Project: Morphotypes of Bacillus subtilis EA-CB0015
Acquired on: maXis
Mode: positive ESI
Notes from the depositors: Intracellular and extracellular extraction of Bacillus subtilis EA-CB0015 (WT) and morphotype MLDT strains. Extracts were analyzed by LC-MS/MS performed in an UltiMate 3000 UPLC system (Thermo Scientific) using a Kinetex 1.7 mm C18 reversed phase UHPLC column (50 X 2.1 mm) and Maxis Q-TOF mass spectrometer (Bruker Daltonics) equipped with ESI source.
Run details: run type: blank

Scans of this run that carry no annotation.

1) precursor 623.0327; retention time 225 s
[289.942, 8]; [331.954, 12]; [333.950, 5]
[351.961, 9]; [353.957, 5]; [393.971, 25]
[395.966, 6]; [413.977, 17]; [415.973, 15]
[455.987, 24]; [457.984, 7]; [475.994, 23]
[477.990, 42]; [478.988, 5]; [540.006, 100]
[541.009, 12]; [558.017, 35]; [623.033, 88]

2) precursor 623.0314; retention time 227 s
[287.948, 5]; [289.943, 7]; [331.953, 14]
[351.959, 10]; [353.956, 6]; [373.963, 5]
[393.970, 24]; [413.977, 16]; [415.973, 14]
[455.987, 21]; [457.984, 8]; [475.994, 25]
[477.989, 42]; [478.986, 5]; [540.005, 100]
[541.009, 13]; [558.018, 35]; [623.033, 96]

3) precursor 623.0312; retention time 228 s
[125.993, 4]; [289.942, 6]; [331.953, 10]
[351.958, 9]; [353.954, 5]; [393.970, 21]
[395.966, 4]; [413.976, 13]; [415.972, 13]
[455.987, 19]; [457.982, 6]; [475.992, 22]
[477.989, 40]; [478.987, 5]; [540.005, 100]
[541.008, 12]; [558.015, 33]; [623.031, 87]

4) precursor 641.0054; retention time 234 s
[157.099, 10]; [223.153, 8]; [299.062, 6]
[319.985, 6]; [325.995, 7]; [397.155, 7]
[446.300, 6]; [455.997, 8]; [470.218, 7]
[518.004, 6]; [540.015, 15]; [566.289, 6]
[582.029, 8]; [602.020, 100]; [603.022, 23]
[622.001, 8]; [637.943, 7]; [641.002, 10]

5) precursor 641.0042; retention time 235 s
[146.063, 10]; [188.008, 11]; [197.091, 11]
[222.971, 11]; [294.098, 11]; [314.140, 11]
[432.145, 11]; [518.009, 17]; [540.005, 12]
[562.001, 13]; [569.435, 15]; [582.008, 12]
[582.049, 14]; [599.975, 10]; [602.018, 100]
[603.025, 19]; [615.734, 10]; [640.997, 31]

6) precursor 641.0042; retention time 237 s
[201.116, 8]; [209.074, 8]; [211.109, 7]
[215.091, 7]; [271.097, 7]; [307.076, 7]
[355.923, 9]; [438.985, 7]; [504.895, 7]
[517.992, 10]; [540.001, 9]; [601.048, 7]
[601.944, 9]; [602.020, 100]; [603.027, 24]
[604.027, 10]; [622.034, 7]; [641.003, 9]

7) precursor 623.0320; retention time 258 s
[289.943, 6]; [291.942, 5]; [331.954, 12]
[333.949, 6]; [351.959, 10]; [353.955, 5]
[393.971, 24]; [413.977, 16]; [415.973, 18]
[455.987, 21]; [457.983, 6]; [475.994, 24]
[477.989, 38]; [478.987, 5]; [540.006, 100]
[541.010, 12]; [558.018, 37]; [623.032, 83]

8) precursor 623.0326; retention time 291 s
[289.944, 7]; [290.928, 5]; [331.954, 12]
[351.960, 8]; [393.971, 21]; [395.966, 5]
[413.977, 13]; [415.972, 14]; [455.986, 20]
[457.984, 7]; [475.994, 25]; [477.990, 41]
[478.991, 5]; [540.006, 100]; [541.009, 11]
[558.017, 34]; [559.021, 6]; [623.032, 93]

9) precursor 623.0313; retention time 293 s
[269.939, 6]; [289.943, 7]; [331.954, 15]
[351.960, 10]; [353.957, 5]; [373.964, 5]
[391.975, 5]; [393.969, 25]; [413.976, 15]
[415.973, 17]; [455.988, 20]; [457.982, 6]
[475.994, 24]; [477.991, 37]; [540.006, 100]
[541.008, 11]; [558.019, 33]; [623.032, 79]

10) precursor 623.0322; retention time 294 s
[289.944, 5]; [291.938, 5]; [331.953, 12]
[333.950, 5]; [351.959, 10]; [353.955, 5]
[393.971, 23]; [413.978, 16]; [415.972, 15]
[455.987, 19]; [457.986, 7]; [475.993, 21]
[477.989, 39]; [478.984, 5]; [540.006, 98]
[541.009, 14]; [558.017, 33]; [623.031, 100]

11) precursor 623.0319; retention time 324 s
[269.938, 5]; [289.945, 9]; [290.929, 6]
[331.955, 12]; [333.950, 5]; [351.961, 8]
[352.949, 5]; [393.970, 24]; [413.979, 15]
[415.972, 18]; [455.987, 19]; [457.983, 5]
[475.994, 24]; [477.988, 42]; [540.007, 100]
[541.010, 10]; [558.019, 33]; [623.032, 81]

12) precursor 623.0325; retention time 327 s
[287.948, 6]; [289.943, 7]; [331.954, 12]
[351.959, 9]; [353.957, 5]; [393.971, 28]
[395.966, 5]; [413.977, 16]; [415.972, 16]
[455.988, 23]; [457.983, 6]; [475.994, 22]
[477.989, 40]; [478.985, 5]; [540.006, 100]
[541.009, 13]; [558.017, 33]; [623.032, 87]

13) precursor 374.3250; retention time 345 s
[109.100, 6]; [151.119, 5]; [204.049, 9]
[247.950, 5]; [254.926, 5]; [255.187, 7]
[255.229, 100]; [256.236, 10]; [259.973, 9]
[266.951, 6]; [274.163, 6]; [287.955, 6]
[288.953, 6]; [293.935, 7]; [297.885, 6]
[328.910, 6]; [338.944, 7]

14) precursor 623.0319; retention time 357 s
[287.948, 5]; [289.945, 7]; [331.953, 15]
[351.960, 7]; [353.954, 5]; [373.967, 5]
[393.970, 27]; [413.977, 17]; [415.973, 16]
[455.986, 24]; [457.982, 7]; [475.992, 23]
[477.990, 40]; [478.989, 6]; [540.006, 100]
[541.008, 15]; [558.017, 31]; [623.032, 88]

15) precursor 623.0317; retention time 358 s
[289.943, 7]; [331.951, 12]; [351.956, 9]
[353.956, 7]; [393.972, 21]; [395.968, 5]
[413.975, 17]; [415.971, 14]; [455.989, 20]
[457.984, 8]; [475.992, 22]; [477.989, 38]
[478.986, 5]; [540.006, 100]; [541.008, 11]
[558.016, 34]; [559.022, 5]; [623.031, 86]

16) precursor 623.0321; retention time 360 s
[269.937, 5]; [287.949, 5]; [289.943, 6]
[291.940, 5]; [331.955, 12]; [351.958, 9]
[353.956, 5]; [393.970, 22]; [413.976, 13]
[415.973, 16]; [455.988, 19]; [457.984, 7]
[475.993, 23]; [477.989, 34]; [540.006, 100]
[541.010, 12]; [558.017, 34]; [623.032, 80]

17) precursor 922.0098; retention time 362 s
[105.049, 4]; [173.001, 4]; [185.042, 4]
[206.931, 3]; [273.158, 4]; [284.996, 4]
[397.894, 5]; [496.820, 4]; [700.966, 4]
[707.000, 4]; [772.232, 4]; [922.007, 100]

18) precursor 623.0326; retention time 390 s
[269.939, 6]; [289.944, 9]; [331.955, 12]
[349.967, 5]; [351.961, 10]; [353.953, 5]
[393.971, 25]; [413.977, 19]; [415.973, 15]
[455.987, 21]; [457.983, 6]; [475.995, 24]
[477.989, 41]; [478.989, 6]; [540.006, 100]
[541.007, 11]; [558.017, 33]; [623.032, 81]

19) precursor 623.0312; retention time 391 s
[287.947, 6]; [289.944, 9]; [291.938, 6]
[331.955, 14]; [351.961, 12]; [353.957, 6]
[393.972, 25]; [413.976, 14]; [415.972, 14]
[455.986, 18]; [457.984, 6]; [475.994, 27]
[477.989, 36]; [478.990, 5]; [540.006, 100]
[541.008, 15]; [558.015, 33]; [623.031, 87]

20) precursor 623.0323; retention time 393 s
[289.943, 8]; [290.928, 6]; [329.959, 5]
[331.954, 11]; [351.960, 10]; [353.956, 7]
[393.969, 20]; [413.978, 15]; [415.973, 17]
[455.985, 20]; [457.986, 5]; [475.991, 24]
[477.990, 40]; [478.987, 5]; [540.006, 100]
[541.007, 14]; [558.017, 35]; [623.031, 91]

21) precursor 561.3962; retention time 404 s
[152.008, 5]; [232.017, 4]; [288.963, 4]
[323.259, 4]; [389.968, 4]; [561.401, 100]

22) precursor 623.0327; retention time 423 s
[287.950, 5]; [289.943, 9]; [290.927, 5]
[331.954, 13]; [351.962, 11]; [391.973, 6]
[393.970, 23]; [413.977, 18]; [415.974, 14]
[455.987, 18]; [457.982, 7]; [475.994, 23]
[477.990, 38]; [478.989, 6]; [540.006, 100]
[541.008, 12]; [558.017, 33]; [623.033, 85]

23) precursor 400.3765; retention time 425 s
[109.104, 3]; [115.963, 10]; [117.961, 6]
[131.979, 5]; [133.101, 3]; [133.973, 9]
[135.976, 3]; [150.966, 4]; [154.967, 3]
[247.933, 4]; [254.911, 3]; [263.953, 3]
[291.943, 3]; [311.172, 3]; [311.295, 100]
[312.295, 22]; [331.963, 3]; [400.371, 9]

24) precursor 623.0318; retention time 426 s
[289.943, 7]; [290.928, 5]; [329.957, 5]
[331.953, 13]; [333.948, 5]; [351.959, 9]
[393.970, 24]; [395.967, 5]; [413.977, 17]
[415.973, 14]; [455.988, 18]; [457.985, 7]
[475.994, 25]; [477.990, 42]; [540.006, 100]
[541.008, 11]; [558.017, 36]; [623.032, 79]

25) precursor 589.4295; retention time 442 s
[145.027, 7]; [177.136, 10]; [183.153, 7]
[184.902, 6]; [194.964, 8]; [197.119, 7]
[217.064, 7]; [219.001, 5]; [287.948, 5]
[307.248, 5]; [313.083, 7]; [405.831, 6]
[559.022, 7]; [586.065, 6]; [589.433, 100]

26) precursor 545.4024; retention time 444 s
[169.050, 4]; [192.002, 4]; [227.853, 6]
[235.099, 4]; [258.143, 4]; [269.138, 4]
[305.248, 4]; [331.310, 4]; [369.168, 4]
[452.693, 4]; [545.405, 100]

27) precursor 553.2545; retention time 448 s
[133.086, 3]; [165.052, 3]; [169.101, 3]
[184.979, 3]; [190.040, 3]; [210.049, 3]
[220.068, 2]; [382.952, 3]; [419.188, 11]
[553.256, 100]

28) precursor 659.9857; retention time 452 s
[123.041, 76]; [229.082, 100]; [230.985, 75]
[239.236, 81]; [266.972, 81]; [295.118, 89]
[367.128, 79]; [385.177, 92]; [415.176, 74]
[471.323, 83]

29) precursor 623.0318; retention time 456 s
[269.938, 6]; [289.943, 9]; [331.954, 11]
[351.958, 9]; [353.955, 7]; [393.971, 16]
[395.965, 5]; [413.980, 12]; [415.973, 13]
[455.988, 23]; [457.983, 9]; [475.993, 25]
[477.990, 35]; [540.007, 100]; [541.009, 8]
[558.017, 30]; [559.020, 5]; [623.032, 82]

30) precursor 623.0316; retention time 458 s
[125.993, 5]; [287.947, 5]; [289.942, 6]
[331.954, 15]; [333.949, 5]; [351.960, 8]
[353.956, 7]; [393.970, 25]; [413.976, 16]
[415.976, 11]; [455.987, 21]; [457.986, 5]
[475.994, 23]; [477.991, 41]; [540.007, 100]
[541.010, 16]; [558.016, 32]; [623.034, 88]

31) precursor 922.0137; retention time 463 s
[207.089, 5]; [251.122, 8]; [254.831, 6]
[366.823, 5]; [459.084, 5]; [483.672, 5]
[645.011, 5]; [677.973, 8]; [922.006, 100]

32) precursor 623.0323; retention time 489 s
[289.943, 8]; [290.927, 6]; [331.954, 14]
[333.949, 6]; [351.961, 10]; [393.970, 24]
[395.964, 6]; [413.978, 19]; [415.974, 15]
[455.990, 24]; [457.985, 8]; [475.995, 26]
[477.991, 43]; [478.992, 7]; [540.007, 100]
[541.010, 14]; [558.017, 33]; [623.032, 81]

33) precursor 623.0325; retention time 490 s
[204.974, 5]; [289.945, 7]; [291.938, 6]
[329.958, 6]; [331.953, 13]; [351.959, 13]
[353.957, 6]; [393.970, 27]; [413.975, 13]
[415.972, 18]; [455.988, 22]; [457.983, 9]
[475.993, 29]; [477.988, 39]; [540.006, 100]
[541.007, 14]; [558.017, 37]; [623.031, 91]

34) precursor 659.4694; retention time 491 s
[121.103, 4]; [176.066, 5]; [200.872, 4]
[213.120, 4]; [223.144, 4]; [263.122, 5]
[284.818, 7]; [302.821, 5]; [311.294, 4]
[323.221, 5]; [392.755, 4]; [657.466, 4]
[659.469, 100]

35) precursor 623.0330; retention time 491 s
[269.936, 7]; [289.943, 11]; [309.949, 5]
[331.955, 15]; [351.960, 9]; [393.969, 22]
[413.976, 16]; [415.973, 16]; [455.988, 23]
[457.983, 9]; [475.992, 24]; [477.989, 38]
[478.987, 5]; [540.006, 100]; [541.006, 9]
[558.015, 35]; [559.018, 6]; [623.032, 87]

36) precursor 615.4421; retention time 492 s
[131.955, 3]; [153.096, 3]; [180.110, 4]
[223.094, 5]; [225.030, 3]; [247.137, 3]
[250.092, 3]; [276.207, 3]; [283.120, 3]
[286.007, 4]; [300.861, 3]; [302.057, 3]
[314.168, 3]; [332.182, 3]; [355.068, 3]
[361.017, 3]; [415.968, 3]; [615.444, 100]

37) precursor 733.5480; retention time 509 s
[121.065, 6]; [140.075, 9]; [184.068, 6]
[195.005, 11]; [204.098, 6]; [245.845, 6]
[277.132, 6]; [277.179, 13]; [287.059, 5]
[299.264, 7]; [317.143, 7]; [327.108, 7]
[329.059, 8]; [365.208, 6]; [405.337, 6]
[425.980, 6]; [451.285, 7]; [733.548, 100]

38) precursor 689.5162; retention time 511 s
[137.057, 4]; [179.058, 5]; [211.092, 4]
[217.021, 5]; [244.850, 4]; [313.199, 4]
[352.141, 4]; [376.320, 4]; [603.507, 4]
[641.347, 4]; [689.520, 100]

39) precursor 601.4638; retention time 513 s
[181.052, 2]; [190.902, 3]; [203.031, 2]
[237.017, 2]; [267.222, 2]; [275.202, 2]
[287.129, 2]; [321.170, 2]; [339.130, 2]
[359.035, 2]; [431.255, 2]; [458.975, 2]
[558.011, 2]; [558.896, 2]; [598.943, 2]
[601.464, 100]

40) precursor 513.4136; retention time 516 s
[151.153, 4]; [184.889, 5]; [185.025, 4]
[204.990, 4]; [209.120, 4]; [256.261, 3]
[257.054, 6]; [267.118, 4]; [283.265, 5]
[334.078, 4]; [405.773, 4]; [513.415, 100]

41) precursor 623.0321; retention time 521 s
[289.946, 11]; [291.941, 6]; [331.953, 15]
[351.958, 9]; [353.957, 6]; [373.964, 7]
[393.970, 27]; [395.968, 6]; [413.976, 17]
[415.974, 17]; [455.986, 24]; [457.987, 7]
[475.994, 29]; [477.988, 43]; [540.006, 100]
[541.009, 13]; [558.016, 38]; [623.032, 83]

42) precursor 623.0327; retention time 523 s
[269.938, 6]; [287.950, 5]; [289.944, 10]
[331.954, 12]; [351.958, 9]; [353.955, 8]
[393.971, 27]; [413.976, 17]; [415.971, 15]
[455.988, 19]; [457.988, 7]; [475.993, 24]
[477.989, 33]; [478.987, 5]; [540.007, 100]
[541.011, 13]; [558.020, 32]; [623.034, 73]

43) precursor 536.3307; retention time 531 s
[147.122, 5]; [253.042, 100]; [254.047, 8]
[271.054, 5]; [281.296, 6]; [282.281, 25]
[283.279, 4]; [299.306, 4]; [309.106, 90]
[310.109, 19]; [327.116, 11]; [365.167, 92]
[366.173, 15]; [381.799, 3]; [383.181, 6]
[421.228, 12]; [422.243, 3]; [499.272, 5]

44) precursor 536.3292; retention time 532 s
[147.118, 12]; [253.043, 100]; [254.043, 9]
[271.057, 8]; [281.290, 2]; [282.278, 12]
[283.277, 2]; [299.303, 2]; [309.106, 91]
[310.109, 21]; [327.114, 7]; [350.131, 3]
[365.167, 63]; [366.171, 16]; [383.178, 3]
[421.233, 7]; [422.235, 2]; [499.270, 4]

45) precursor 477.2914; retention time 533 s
[117.068, 3]; [147.119, 16]; [171.017, 3]
[253.042, 100]; [254.044, 21]; [255.050, 4]
[255.902, 3]; [271.032, 5]; [271.053, 7]
[272.064, 4]; [307.157, 3]; [309.106, 62]
[310.107, 11]; [327.116, 7]; [365.166, 23]
[366.170, 6]; [368.808, 3]; [432.349, 3]

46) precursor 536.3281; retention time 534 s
[147.117, 7]; [253.042, 100]; [254.045, 12]
[271.054, 12]; [281.296, 8]; [282.243, 11]
[282.280, 73]; [283.281, 15]; [299.308, 13]
[309.106, 91]; [310.110, 12]; [327.112, 6]
[336.805, 6]; [365.171, 74]; [366.169, 12]
[421.228, 18]; [426.784, 7]; [499.283, 6]

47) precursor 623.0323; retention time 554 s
[289.943, 11]; [311.947, 7]; [331.954, 17]
[351.958, 11]; [353.956, 6]; [373.967, 7]
[393.971, 27]; [395.965, 6]; [413.979, 15]
[415.974, 19]; [455.987, 25]; [457.978, 6]
[475.997, 24]; [477.990, 46]; [540.007, 100]
[541.011, 13]; [558.016, 40]; [623.032, 85]

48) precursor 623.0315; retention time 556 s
[269.939, 6]; [289.945, 9]; [291.942, 7]
[329.958, 5]; [331.954, 14]; [351.956, 9]
[373.965, 5]; [391.975, 6]; [393.970, 29]
[413.977, 12]; [415.971, 16]; [455.987, 20]
[475.995, 27]; [477.990, 40]; [540.006, 100]
[541.008, 16]; [558.015, 36]; [623.031, 91]

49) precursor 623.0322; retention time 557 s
[125.991, 6]; [289.945, 7]; [331.954, 13]
[351.960, 9]; [353.954, 6]; [393.969, 25]
[395.961, 5]; [413.977, 14]; [415.973, 14]
[455.988, 23]; [457.986, 8]; [475.994, 23]
[477.990, 43]; [478.985, 5]; [540.005, 100]
[541.007, 11]; [558.016, 31]; [623.031, 93]

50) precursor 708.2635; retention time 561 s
[335.071, 10]; [353.082, 7]; [383.090, 11]
[433.117, 8]; [437.207, 9]; [495.262, 8]
[551.332, 8]; [607.375, 10]; [611.188, 8]
[651.212, 29]; [652.205, 9]; [667.236, 100]
[668.240, 51]; [669.230, 62]; [670.231, 20]
[671.218, 10]; [671.251, 8]; [685.248, 12]

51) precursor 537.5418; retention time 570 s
[181.078, 6]; [193.046, 5]; [201.007, 5]
[209.086, 8]; [225.074, 6]; [251.125, 8]
[253.042, 9]; [281.290, 8]; [282.280, 100]
[283.280, 17]; [299.302, 7]; [310.306, 6]
[318.780, 13]; [336.799, 16]; [336.832, 6]
[354.812, 13]; [363.792, 5]; [381.812, 9]

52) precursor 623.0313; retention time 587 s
[247.935, 7]; [289.944, 8]; [291.939, 7]
[292.922, 7]; [331.954, 16]; [351.959, 8]
[353.954, 7]; [393.967, 22]; [395.961, 8]
[413.974, 15]; [415.973, 14]; [455.989, 26]
[475.993, 22]; [477.988, 32]; [540.007, 100]
[541.008, 13]; [558.014, 29]; [623.029, 73]

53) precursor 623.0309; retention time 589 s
[125.993, 6]; [204.975, 6]; [269.937, 7]
[287.945, 9]; [289.940, 6]; [329.958, 8]
[331.954, 18]; [351.964, 14]; [393.973, 29]
[413.976, 17]; [415.971, 22]; [455.985, 39]
[475.991, 34]; [477.987, 39]; [540.007, 100]
[541.010, 13]; [558.016, 41]; [623.030, 80]

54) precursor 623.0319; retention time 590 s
[125.994, 8]; [287.953, 10]; [289.942, 10]
[309.953, 7]; [331.953, 19]; [351.959, 8]
[393.971, 28]; [395.965, 9]; [411.983, 8]
[413.979, 25]; [415.977, 17]; [455.988, 22]
[475.995, 29]; [477.990, 47]; [540.005, 100]
[541.008, 9]; [558.015, 32]; [623.035, 86]

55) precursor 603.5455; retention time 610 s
[123.043, 6]; [139.077, 6]; [144.027, 5]
[161.017, 5]; [165.053, 5]; [209.081, 7]
[221.114, 5]; [237.096, 4]; [243.149, 6]
[267.121, 7]; [273.058, 4]; [285.117, 5]
[324.925, 4]; [365.027, 4]; [369.795, 5]
[393.145, 5]; [571.227, 4]; [603.542, 100]

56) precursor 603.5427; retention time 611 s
[105.001, 5]; [113.066, 4]; [157.086, 4]
[180.102, 4]; [182.983, 4]; [207.100, 4]
[211.022, 4]; [223.136, 4]; [244.940, 4]
[267.124, 4]; [277.171, 6]; [310.325, 4]
[323.182, 5]; [346.069, 4]; [403.210, 5]
[564.806, 4]; [601.524, 8]; [603.544, 100]

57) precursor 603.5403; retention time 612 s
[123.043, 8]; [161.096, 5]; [184.891, 9]
[193.080, 6]; [198.012, 5]; [209.077, 8]
[238.993, 6]; [271.091, 8]; [274.788, 5]
[275.088, 6]; [297.052, 5]; [317.054, 5]
[336.921, 7]; [435.193, 6]; [569.383, 5]
[601.438, 5]; [601.552, 6]; [603.538, 100]

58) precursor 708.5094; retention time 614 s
[175.012, 5]; [197.082, 7]; [403.096, 5]
[437.206, 6]; [439.207, 15]; [440.191, 7]
[495.264, 66]; [496.227, 8]; [496.272, 22]
[497.273, 9]; [551.326, 100]; [552.341, 26]
[607.328, 6]; [607.392, 57]; [608.397, 31]
[663.458, 21]; [664.469, 16]; [665.459, 9]

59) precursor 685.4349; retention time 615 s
[496.258, 1]; [685.435, 100]

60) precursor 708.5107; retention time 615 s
[383.145, 4]; [439.203, 19]; [440.207, 4]
[495.265, 92]; [496.270, 30]; [497.273, 4]
[551.327, 100]; [552.333, 29]; [553.331, 8]
[607.392, 71]; [608.393, 34]; [609.391, 5]
[663.393, 3]; [663.454, 40]; [664.460, 20]
[665.468, 5]

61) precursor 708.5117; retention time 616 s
[363.161, 2]; [383.136, 3]; [439.203, 18]
[440.203, 5]; [495.161, 3]; [495.266, 95]
[496.270, 28]; [497.270, 9]; [551.327, 100]
[552.333, 32]; [553.332, 7]; [607.391, 70]
[608.396, 32]; [609.394, 6]; [663.455, 42]
[664.458, 18]; [665.462, 7]

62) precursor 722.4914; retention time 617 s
[439.203, 8]; [440.205, 3]; [495.265, 33]
[496.270, 9]; [497.280, 3]; [551.330, 28]
[552.332, 12]; [553.325, 2]; [607.390, 17]
[608.397, 7]; [609.396, 3]; [663.455, 9]
[664.471, 4]; [685.435, 100]; [686.440, 5]

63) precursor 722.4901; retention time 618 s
[205.116, 3]; [209.083, 3]; [210.084, 2]
[290.183, 3]; [439.200, 5]; [495.265, 40]
[496.265, 12]; [497.270, 3]; [551.330, 22]
[552.326, 10]; [553.334, 4]; [607.392, 16]
[608.397, 9]; [609.394, 4]; [663.447, 13]
[664.458, 6]; [685.434, 100]; [686.436, 7]

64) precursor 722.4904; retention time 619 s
[194.085, 5]; [224.857, 5]; [237.102, 5]
[265.100, 5]; [293.185, 6]; [439.207, 6]
[495.215, 7]; [495.268, 30]; [496.266, 13]
[551.254, 5]; [551.324, 17]; [552.336, 19]
[553.329, 7]; [607.376, 16]; [608.387, 17]
[663.442, 13]; [685.433, 100]; [686.435, 6]

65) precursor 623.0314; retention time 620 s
[123.045, 11]; [125.995, 10]; [168.002, 14]
[209.072, 9]; [287.948, 9]; [289.940, 9]
[329.961, 11]; [331.958, 23]; [351.967, 9]
[393.968, 19]; [413.972, 18]; [415.977, 11]
[455.980, 9]; [475.998, 30]; [477.986, 29]
[540.003, 100]; [558.012, 26]; [623.037, 95]

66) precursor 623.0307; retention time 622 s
[245.939, 12]; [287.947, 14]; [290.932, 18]
[311.955, 13]; [331.951, 24]; [351.961, 13]
[373.961, 13]; [393.958, 16]; [413.973, 42]
[415.969, 19]; [416.960, 14]; [455.982, 21]
[475.997, 13]; [477.986, 32]; [540.010, 100]
[541.013, 23]; [558.012, 35]; [623.034, 86]

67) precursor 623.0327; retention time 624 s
[132.992, 13]; [193.079, 11]; [247.937, 12]
[265.107, 12]; [289.999, 10]; [331.952, 15]
[332.970, 12]; [336.941, 12]; [393.967, 11]
[413.980, 42]; [415.977, 16]; [455.982, 40]
[457.983, 15]; [476.001, 22]; [477.986, 28]
[540.008, 93]; [558.026, 37]; [623.031, 100]

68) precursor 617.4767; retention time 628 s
[118.972, 3]; [184.991, 3]; [192.834, 3]
[201.086, 3]; [255.127, 3]; [290.194, 3]
[297.021, 4]; [331.920, 3]; [390.234, 3]
[413.200, 3]; [479.189, 3]; [495.123, 3]
[540.001, 7]; [559.519, 100]; [560.520, 31]
[561.540, 7]; [562.531, 3]; [615.587, 16]

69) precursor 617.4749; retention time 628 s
[181.081, 5]; [209.082, 6]; [223.092, 6]
[283.145, 5]; [293.152, 6]; [320.148, 8]
[352.962, 6]; [415.967, 7]; [418.264, 5]
[540.005, 10]; [559.402, 5]; [559.458, 10]
[559.518, 100]; [560.468, 7]; [560.520, 66]
[561.520, 8]; [615.547, 10]; [615.591, 23]

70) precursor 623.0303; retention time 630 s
[237.105, 18]; [290.933, 15]; [311.292, 13]
[331.950, 20]; [333.952, 13]; [351.962, 30]
[393.969, 45]; [413.966, 15]; [415.974, 28]
[455.991, 16]; [475.990, 38]; [477.991, 48]
[540.003, 100]; [540.999, 16]; [558.018, 47]
[559.511, 14]; [602.020, 16]; [623.034, 92]

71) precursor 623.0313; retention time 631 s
[231.046, 10]; [248.916, 15]; [253.111, 9]
[269.936, 13]; [329.957, 19]; [331.952, 11]
[351.950, 9]; [393.970, 22]; [413.979, 27]
[415.984, 21]; [455.982, 30]; [476.005, 26]
[477.985, 39]; [540.008, 71]; [541.007, 10]
[558.014, 51]; [621.421, 10]; [623.027, 100]

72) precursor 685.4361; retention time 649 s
[106.957, 8]; [158.968, 10]; [175.040, 6]
[176.070, 10]; [184.889, 9]; [216.053, 7]
[223.094, 10]; [227.063, 8]; [251.135, 7]
[293.013, 8]; [295.181, 7]; [310.999, 7]
[311.154, 8]; [337.163, 6]; [519.258, 7]
[559.521, 6]; [683.334, 8]; [685.441, 100]

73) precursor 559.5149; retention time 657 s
[143.078, 6]; [158.961, 8]; [184.887, 6]
[184.983, 14]; [189.046, 6]; [193.080, 6]
[215.063, 6]; [217.083, 9]; [218.075, 9]
[226.953, 16]; [251.231, 7]; [253.101, 6]
[279.114, 6]; [296.155, 8]; [321.070, 6]
[395.181, 6]; [557.395, 6]; [559.515, 100]

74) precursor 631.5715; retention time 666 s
[103.017, 4]; [119.008, 4]; [123.045, 9]
[158.964, 12]; [169.049, 5]; [174.958, 4]
[175.032, 10]; [181.078, 4]; [197.983, 6]
[237.082, 5]; [239.088, 4]; [295.138, 5]
[297.098, 6]; [315.194, 5]; [316.186, 5]
[325.177, 5]; [391.132, 5]; [631.572, 100]
